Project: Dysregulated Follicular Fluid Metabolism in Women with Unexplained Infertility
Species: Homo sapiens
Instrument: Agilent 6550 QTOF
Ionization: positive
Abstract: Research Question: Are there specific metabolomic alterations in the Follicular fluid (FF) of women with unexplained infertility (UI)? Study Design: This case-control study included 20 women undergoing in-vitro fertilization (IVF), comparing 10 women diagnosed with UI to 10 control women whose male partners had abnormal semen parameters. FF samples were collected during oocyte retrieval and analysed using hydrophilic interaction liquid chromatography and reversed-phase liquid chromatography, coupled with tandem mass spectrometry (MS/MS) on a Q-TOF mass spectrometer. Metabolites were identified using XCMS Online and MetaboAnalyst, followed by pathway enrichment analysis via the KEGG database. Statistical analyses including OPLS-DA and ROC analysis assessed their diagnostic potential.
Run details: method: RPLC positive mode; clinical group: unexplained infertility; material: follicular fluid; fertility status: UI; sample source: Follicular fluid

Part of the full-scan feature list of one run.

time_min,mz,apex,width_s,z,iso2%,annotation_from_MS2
1.04,127.024,4.7e4,9,-,-,
1.04,143.001,4.4e4,9,-,-,
1.04,176.035,3.1e4,9,-,-,
1.15,203.052,4.6e5,14,1,1,
1.22,191.039,1.2e5,12,1,-,
1.22,351.056,9.5e4,10,-,-,
1.22,135.002,9.2e4,12,-,-,
1.22,395.082,4.2e4,10,-,-,
1.22,149.018,3.6e4,10,-,-,
1.22,161.018,1.9e4,17,-,-,
1.22,200.039,1.7e4,10,-,-,
1.22,191.075,1.7e4,12,-,-,
1.27,283.069,3.1e6,14,1,4,
1.27,543.149,5.8e5,9,1,9,
1.27,299.043,4.3e5,14,-,-,
1.27,601.106,1.1e5,9,1,40,
1.27,341.027,5.3e4,9,1,36,
1.27,435.112,4.5e4,9,-,-,
1.27,301.040,4.4e4,14,-,-,
1.27,162.049,3.8e4,12,-,-,
1.27,169.057,3.7e4,14,-,-,
1.27,659.064,3.1e4,9,1,70,
1.27,178.058,1.6e4,17,-,-,
1.32,261.087,4.2e6,12,1,4,
1.32,239.105,1.3e6,16,1,3,
1.32,136.047,4.1e5,12,1,-,
1.32,499.185,4.0e5,9,1,9,
1.32,277.061,3.2e5,12,1,10,
1.32,521.167,3.1e5,9,1,8,
1.32,175.118,1.5e5,12,1,-,
1.32,175.033,9.8e4,17,1,-,
1.32,477.202,4.7e4,9,1,-,C16H37N4O8S2+
1.32,370.173,3.4e4,9,-,-,
1.32,156.076,2.6e4,20,1,-,
1.32,110.071,2.1e4,20,-,-,
1.37,132.076,2.1e5,13,-,-,
1.37,352.163,1.5e5,13,1,11,
1.37,129.065,4.7e4,10,-,-,
1.37,227.078,2.8e4,16,1,-,
1.37,398.135,2.4e4,17,1,-,
